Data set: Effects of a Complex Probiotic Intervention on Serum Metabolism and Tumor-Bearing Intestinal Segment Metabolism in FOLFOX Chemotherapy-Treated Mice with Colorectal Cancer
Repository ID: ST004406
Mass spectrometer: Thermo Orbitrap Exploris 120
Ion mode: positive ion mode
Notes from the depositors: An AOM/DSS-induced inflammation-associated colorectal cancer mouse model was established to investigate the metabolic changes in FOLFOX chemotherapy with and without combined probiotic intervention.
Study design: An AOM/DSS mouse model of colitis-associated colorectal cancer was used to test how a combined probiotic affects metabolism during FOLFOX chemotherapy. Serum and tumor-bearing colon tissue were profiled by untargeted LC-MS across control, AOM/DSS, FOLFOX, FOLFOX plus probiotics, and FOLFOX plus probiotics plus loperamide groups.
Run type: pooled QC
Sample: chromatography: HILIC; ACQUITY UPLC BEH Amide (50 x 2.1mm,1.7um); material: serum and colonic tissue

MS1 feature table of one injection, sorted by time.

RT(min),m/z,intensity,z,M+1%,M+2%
1.72,699.540,2.4e5,-,-,-
1.72,804.515,2.3e5,-,-,-
1.72,594.346,2.3e5,-,-,-
1.73,723.542,1.5e6,1,45,-
1.73,532.375,1.3e6,1,34,-
1.73,78.063,8.2e5,-,-,-
1.73,722.546,7.3e5,2,110,-
1.73,158.012,7.1e5,-,-,-
1.73,716.062,4.5e5,-,-,-
1.73,304.165,4.2e5,-,-,-
1.73,175.895,3.6e5,-,-,-
1.73,542.358,3.4e5,-,-,-
1.73,371.264,2.7e5,-,-,-
1.73,330.263,2.4e5,-,-,-
1.74,544.318,2.1e6,-,-,-
1.74,704.513,1.4e6,-,-,-
1.74,199.999,5.3e5,-,-,-
1.74,761.629,3.6e5,-,-,-
1.74,78.510,2.3e5,-,-,-
1.75,184.073,2.3e6,-,-,-
1.75,87.044,1.7e6,-,-,-
1.75,530.359,1.2e6,1,35,-
1.75,590.319,9.9e5,1,34,-
1.75,518.360,9.7e5,1,39,-
1.75,606.293,7.9e5,1,37,-
1.75,148.042,7.9e5,-,-,-
1.75,410.290,7.6e5,-,-,-
1.75,167.048,7.5e5,-,-,-
1.75,201.087,7.2e5,-,-,-
1.75,76.618,5.4e5,-,-,-
1.75,154.167,4.6e5,-,-,-
1.75,526.322,4.3e5,-,-,-
1.75,1011.714,4.2e5,1,80,-
1.75,711.543,4.0e5,-,-,-
1.75,337.237,3.5e5,-,-,-
1.75,713.496,3.0e5,-,-,-
1.75,206.077,2.8e5,-,-,-
1.75,383.789,2.8e5,-,-,-
1.75,727.515,2.5e5,-,-,-
1.75,687.541,2.4e5,-,-,-
1.76,181.028,3.3e6,-,-,-
1.76,566.322,2.8e6,1,29,-
1.76,528.341,2.7e6,1,30,-
1.76,582.294,2.5e6,1,26,-
1.76,104.107,1.6e6,-,-,-
1.76,148.075,1.0e6,-,-,-
1.76,1049.694,8.6e5,1,65,63
1.76,1182.908,7.1e5,1,66,-
1.76,1168.895,6.9e5,1,54,-
1.76,514.328,6.3e5,-,-,-
1.76,516.341,5.6e5,-,-,-
1.76,166.051,5.1e5,-,-,-
1.76,697.523,3.6e5,-,-,-
1.76,1087.669,2.9e5,-,-,-
1.76,366.263,2.9e5,-,-,-
1.76,542.299,2.5e5,-,-,-
1.76,98.975,2.4e5,-,-,-
1.76,103.123,2.3e5,-,-,-
1.77,178.133,3.1e6,1,11,-
1.77,985.701,2.9e6,1,47,-
1.77,1023.677,2.3e6,1,57,-
1.77,199.001,1.1e6,-,-,-
1.77,1009.656,1.1e6,1,56,-
1.77,971.682,1.0e6,1,53,-
1.77,1047.675,7.0e5,1,50,-
1.77,1166.878,6.2e5,1,68,-
1.77,130.159,5.2e5,-,-,-
1.77,75.061,4.8e5,-,-,-
1.77,309.090,4.4e5,-,-,-
1.77,1031.642,4.2e5,-,-,-
1.77,602.390,4.0e5,-,-,-
1.77,924.559,3.6e5,-,-,-
1.77,1065.682,3.4e5,-,-,-
1.77,120.086,3.3e5,-,-,-
1.77,139.988,3.0e5,-,-,-
1.77,526.330,2.9e5,-,-,-
1.77,526.270,2.4e5,-,-,-
1.77,438.321,2.4e5,-,-,-
1.78,530.323,2.2e6,1,34,-
1.78,528.307,1.7e6,1,36,-
1.78,1007.643,1.4e6,1,55,-
1.78,969.665,1.3e6,1,75,-
1.78,955.650,8.5e5,1,49,-
1.78,957.665,8.0e5,-,-,-
1.78,673.529,5.8e5,-,-,-
1.78,512.309,4.7e5,-,-,-
1.78,967.650,4.3e5,-,-,-
1.78,1005.628,3.5e5,-,-,-
1.80,1001.690,2.6e6,1,53,-
1.80,604.432,1.9e6,1,32,-
1.80,538.397,1.2e6,-,-,-
1.80,594.450,1.2e6,1,29,-
1.80,902.572,9.8e5,-,-,-
1.80,560.310,8.9e5,1,42,-
1.80,342.263,7.6e5,-,-,-
1.80,476.313,6.8e5,-,-,-
1.80,831.692,6.5e5,1,45,-
1.80,991.611,5.2e5,-,-,-
1.80,200.996,5.2e5,-,-,-
1.80,953.633,4.5e5,-,-,-
1.80,951.614,4.4e5,-,-,-
1.80,510.295,4.3e5,-,-,-
1.80,949.599,4.0e5,-,-,-
1.80,524.250,3.9e5,-,-,-
1.80,548.275,3.8e5,-,-,-
1.80,564.247,3.2e5,-,-,-
1.81,542.323,2.9e6,1,29,-
1.81,999.676,2.8e6,1,62,-
1.81,707.435,1.9e6,1,51,-
1.81,228.097,1.8e6,-,-,-
1.81,481.312,1.6e6,-,-,-
1.81,455.188,1.5e6,-,-,-
1.81,592.434,1.5e6,1,38,-
1.81,602.417,1.1e6,1,31,-
1.81,941.636,9.0e5,1,60,-
1.81,989.597,7.8e5,1,56,-
1.81,558.321,7.4e5,-,-,-
1.81,120.087,5.6e5,-,-,-
1.81,103.069,3.4e5,-,-,-
1.81,610.408,3.3e5,-,-,-
1.81,570.457,2.6e5,-,-,-
1.81,89.115,2.4e5,-,-,-
1.82,983.640,1.9e6,1,61,-
1.82,985.657,1.6e6,1,53,-
1.82,975.676,1.6e6,1,49,-
1.82,558.295,1.2e6,-,-,-
1.82,915.619,1.2e6,1,56,-
1.82,981.623,1.1e6,1,46,-
1.82,965.593,1.0e6,-,-,-
1.82,627.534,7.5e5,1,43,-
1.82,546.304,5.3e5,-,-,-
1.82,996.633,4.6e5,-,-,-
1.82,380.147,4.0e5,-,-,-
1.82,116.079,3.9e5,-,-,-
1.82,1029.721,2.9e5,-,-,-
1.82,111.091,2.7e5,-,-,-
1.83,600.401,3.0e6,1,44,-
1.83,925.603,1.9e6,1,54,-
1.83,301.284,1.7e6,1,26,-
1.83,979.603,1.6e6,1,54,-
1.83,566.418,1.4e6,1,28,-
1.83,516.299,1.3e6,1,29,-
1.83,598.386,8.0e5,1,31,-
1.83,498.288,7.6e5,-,-,-
1.83,100.179,5.6e5,-,-,-
1.83,963.582,5.4e5,-,-,-
1.83,923.584,4.8e5,-,-,-
1.83,829.677,4.6e5,1,50,-
1.83,606.483,4.1e5,-,-,-
1.83,490.269,3.6e5,-,-,-
1.83,155.009,2.4e5,-,-,-
1.84,574.386,3.3e6,1,34,-
1.84,933.629,2.4e6,1,48,-
1.84,957.627,2.4e6,1,42,-
1.84,594.483,1.9e6,1,29,-
1.84,703.539,1.6e6,-,-,-
1.84,504.308,1.4e6,1,26,-
1.84,889.604,1.2e6,1,46,-
1.84,745.585,1.1e6,1,46,-
1.84,484.279,8.9e5,-,-,-
1.84,566.308,7.3e5,-,-,-
1.84,474.296,6.0e5,-,-,-
1.84,939.578,5.9e5,-,-,-
1.84,747.600,5.3e5,-,-,-
1.84,401.275,5.1e5,-,-,-
1.84,596.370,4.8e5,-,-,-
1.84,554.254,4.6e5,-,-,-
1.84,315.108,3.7e5,-,-,-
1.84,618.484,3.4e5,-,-,-
1.85,836.543,3.2e6,1,48,27
1.85,953.588,2.3e6,1,58,28
1.85,571.358,1.3e6,-,-,-
1.85,362.113,9.7e5,-,-,-
1.85,840.573,9.4e5,-,-,-
1.85,97.288,8.5e5,-,-,-
1.85,500.254,8.0e5,-,-,-
1.85,498.415,6.8e5,-,-,-
1.85,328.248,6.1e5,-,-,-
1.85,382.258,5.8e5,-,-,-
1.85,689.522,5.2e5,-,-,-
1.85,109.575,4.7e5,-,-,-
1.86,987.676,2.5e6,1,64,-
1.86,717.553,2.3e6,1,45,-
1.86,492.367,1.8e6,1,37,-
1.86,420.286,9.9e5,-,-,-
1.86,873.571,9.6e5,-,-,-
1.86,897.569,7.4e5,-,-,-
1.86,751.462,5.7e5,-,-,-
1.86,582.376,5.4e5,-,-,-
1.86,834.526,4.1e5,-,-,-
1.86,705.547,3.9e5,-,-,-
1.86,785.587,3.6e5,-,-,-
1.86,79.953,3.6e5,-,-,-
1.87,959.643,3.2e6,1,61,-
1.87,878.571,1.2e6,-,-,-
1.87,602.350,7.8e5,-,-,-
1.87,1073.750,7.6e5,-,-,-
1.87,131.094,7.6e5,-,-,-
1.87,490.351,6.6e5,-,-,-
1.87,316.248,6.6e5,-,-,-
1.87,588.343,6.3e5,-,-,-
1.87,588.437,5.6e5,-,-,-
1.87,973.660,3.7e5,-,-,-
1.87,227.139,3.7e5,-,-,-
1.87,500.276,2.9e5,-,-,-
1.88,582.424,2.5e6,1,36,-
1.88,790.557,2.1e6,-,-,-
1.88,788.544,1.7e6,-,-,-
1.88,472.399,1.1e6,-,-,-
1.88,580.409,1.0e6,-,-,-
1.88,534.353,1.0e6,-,-,-
1.88,947.645,8.0e5,-,-,-
1.88,535.354,6.6e5,-,-,-
1.88,650.461,6.3e5,-,-,-
1.88,586.328,5.4e5,-,-,-
1.88,586.421,4.9e5,-,-,-
1.88,80.177,4.1e5,-,-,-
1.88,835.531,3.8e5,-,-,-
1.88,130.589,3.6e5,-,-,-
1.88,317.211,3.4e5,-,-,-
1.89,466.352,2.7e6,1,32,-
1.89,353.232,2.5e6,1,25,-
1.89,1043.700,2.3e6,1,66,-
1.89,732.394,1.9e6,-,-,-
1.89,532.337,9.9e5,-,-,-
1.89,560.407,7.6e5,-,-,-
1.89,386.289,7.3e5,-,-,-
1.89,496.180,6.4e5,-,-,-
1.89,452.279,5.8e5,-,-,-
1.89,576.436,3.9e5,-,-,-
1.89,491.355,3.9e5,-,-,-
1.91,138.043,2.1e6,-,-,-
1.91,314.145,1.2e6,-,-,-
1.91,342.177,1.2e6,-,-,-
1.91,332.096,7.8e5,-,-,-
1.91,314.232,7.6e5,-,-,-
1.91,141.138,7.0e5,-,-,-
1.91,606.367,6.9e5,-,-,-
1.91,558.391,6.7e5,-,-,-
1.91,1041.681,5.3e5,-,-,-
1.92,237.123,2.8e6,-,-,-
1.92,506.323,1.8e6,1,46,-
1.92,764.420,1.8e6,-,-,-
1.92,380.131,1.1e6,-,-,-
1.92,558.295,9.5e5,-,-,-
1.92,505.203,8.7e5,-,-,-
1.92,327.141,8.4e5,-,-,-
1.92,786.402,7.3e5,-,-,-
1.92,1031.738,6.8e5,-,-,-
1.92,119.035,4.5e5,-,-,-
1.92,462.318,3.2e5,-,-,-
1.93,554.392,2.5e6,1,33,-
1.93,1015.672,1.8e6,1,50,-
1.93,438.319,1.4e6,-,-,-
1.93,124.086,1.3e6,-,-,-
1.93,1029.722,1.2e6,-,-,-
1.93,302.207,1.1e6,-,-,-
1.93,110.186,8.4e5,-,-,-
1.93,384.273,5.4e5,-,-,-
1.93,83.379,4.3e5,-,-,-
1.94,963.635,1.8e6,-,-,-
1.94,520.377,1.1e6,-,-,-
1.94,125.575,1.0e6,-,-,-
1.94,127.096,9.6e5,-,-,-
1.94,295.165,9.3e5,-,-,-
1.94,312.216,7.4e5,-,-,-
1.94,772.385,7.1e5,-,-,-
1.94,111.524,6.7e5,-,-,-
1.94,563.245,5.8e5,-,-,-
1.94,1013.652,5.4e5,-,-,-
1.94,116.107,4.0e5,-,-,-
1.94,171.055,3.8e5,-,-,-
1.94,291.059,3.4e5,-,-,-
1.95,987.673,2.7e6,-,-,-
1.95,504.306,2.7e6,1,23,-
1.95,267.133,1.9e6,-,-,-
1.95,532.279,1.7e6,-,-,-
1.95,520.280,1.7e6,1,22,-
1.95,516.306,1.6e6,-,-,-
1.95,120.102,9.4e5,-,-,-
1.95,566.427,8.3e5,-,-,-
1.95,430.352,7.8e5,-,-,-
1.95,492.308,6.8e5,-,-,-
1.95,535.213,4.9e5,-,-,-
1.95,658.410,3.8e5,-,-,-
1.95,294.080,2.8e5,-,-,-
1.96,275.142,2.3e6,-,-,-
1.96,485.235,9.9e5,-,-,-
1.96,170.117,6.9e5,-,-,-
1.96,188.128,5.3e5,-,-,-
1.97,722.373,3.0e6,1,36,-
1.97,528.342,2.1e6,1,31,-
1.97,492.345,1.3e6,-,-,-
1.97,544.316,1.3e6,-,-,-
1.97,377.145,1.2e6,1,22,-
1.97,285.082,1.1e6,-,-,-
1.97,512.371,9.3e5,-,-,-
1.97,516.340,9.0e5,-,-,-
1.97,479.333,7.2e5,-,-,-
1.97,153.040,6.3e5,-,-,-
1.97,313.274,4.3e5,-,-,-
1.97,211.039,2.6e5,-,-,-
1.98,947.684,2.6e6,-,-,-
1.98,935.646,2.6e6,-,-,-
1.98,919.611,2.3e6,-,-,-
1.98,476.274,2.0e6,1,25,-
1.98,492.249,1.4e6,-,-,-
1.98,560.337,1.4e6,-,-,-
1.98,736.424,1.4e6,-,-,-
1.98,349.096,1.2e6,-,-,-
1.98,490.292,1.1e6,1,32,-
1.98,586.386,1.0e6,-,-,-
1.98,540.412,9.1e5,-,-,-
1.98,628.382,7.0e5,2,52,-
1.98,395.290,2.4e5,-,-,-
1.99,518.300,3.4e6,1,24,-
1.99,490.327,2.9e6,1,26,-
1.99,931.651,1.8e6,-,-,-
1.99,124.039,9.1e5,-,-,-
1.99,933.664,8.8e5,-,-,-
1.99,310.201,7.7e5,-,-,-
1.99,448.318,7.3e5,-,-,-
1.99,945.670,6.9e5,-,-,-
1.99,756.390,6.2e5,-,-,-
1.99,732.554,3.5e5,-,-,-
2.00,288.217,1.9e6,-,-,-
2.00,506.301,1.7e6,1,28,-
2.00,402.321,1.1e6,-,-,-
2.00,650.395,7.0e5,2,66,-
2.00,358.258,5.3e5,-,-,-
2.00,680.424,3.1e5,-,-,-
2.02,452.312,2.5e6,1,32,-
2.02,905.636,1.0e6,1,60,-
2.02,171.149,7.8e5,-,-,-
2.02,486.295,5.2e5,-,-,-
2.02,357.117,4.7e5,-,-,-
2.02,174.098,3.4e5,-,-,-
2.02,294.091,3.2e5,-,-,-
2.02,364.233,3.1e5,-,-,-
2.02,903.619,2.4e5,-,-,-
2.03,478.269,3.3e6,1,23,-
2.03,708.394,2.3e6,1,39,-
2.03,404.142,8.2e5,1,17,-
2.03,289.150,8.1e5,-,-,-
2.03,422.303,7.8e5,-,-,-
2.03,730.376,6.1e5,-,-,-
2.03,554.417,5.9e5,-,-,-
2.03,402.205,4.9e5,-,-,-
2.03,196.080,4.6e5,-,-,-
2.03,474.297,4.1e5,-,-,-
2.03,484.277,4.1e5,-,-,-
2.03,158.012,3.2e5,-,-,-
2.03,130.159,3.1e5,-,-,-
2.03,479.228,3.0e5,-,-,-
2.03,538.350,2.9e5,-,-,-
2.03,410.290,2.8e5,-,-,-
2.03,352.115,2.7e5,-,-,-
2.03,212.054,2.6e5,-,-,-
2.03,341.143,2.6e5,-,-,-
2.03,382.147,2.6e5,-,-,-
2.04,426.298,2.3e6,1,20,-
2.04,198.062,1.5e6,-,-,-
2.04,127.098,1.4e6,-,-,-
2.04,672.409,7.6e5,2,70,-
2.04,128.143,7.5e5,-,-,-
2.04,552.402,5.2e5,-,-,-
2.04,110.071,4.2e5,-,-,-
2.04,113.071,4.2e5,-,-,-
2.04,315.109,4.1e5,-,-,-
2.04,500.251,4.0e5,-,-,-
2.04,184.144,2.9e5,-,-,-
2.04,343.101,2.7e5,-,-,-
2.04,214.118,2.6e5,-,-,-
2.04,280.069,2.5e5,-,-,-
2.04,534.319,2.3e5,-,-,-
2.05,332.218,1.3e6,1,17,-
2.05,694.422,5.5e5,2,68,-
2.05,172.083,3.7e5,-,-,-
2.05,142.035,3.6e5,-,-,-
2.05,186.112,3.1e5,-,-,-
2.05,526.189,2.3e5,-,-,-
2.06,258.108,8.0e5,-,-,-
2.06,526.387,8.0e5,-,-,-
2.06,286.201,8.0e5,1,18,-
2.06,302.207,4.8e5,-,-,-
2.06,199.999,2.8e5,-,-,-
2.06,104.992,2.6e5,-,-,-
2.07,108.055,2.2e6,1,6,-
2.07,412.282,1.9e6,-,-,-
2.07,512.371,1.1e6,-,-,-
2.07,374.290,5.8e5,-,-,-
2.07,392.022,4.5e5,-,-,-
2.07,102.102,2.9e5,-,-,-
2.07,100.112,2.8e5,-,-,-
2.08,540.366,1.9e6,1,29,-
2.08,166.086,6.9e5,-,-,-
2.08,120.055,5.2e5,-,-,-
2.08,385.343,3.6e5,-,-,-
2.08,125.082,3.5e5,-,-,-
2.08,382.259,2.9e5,-,-,-
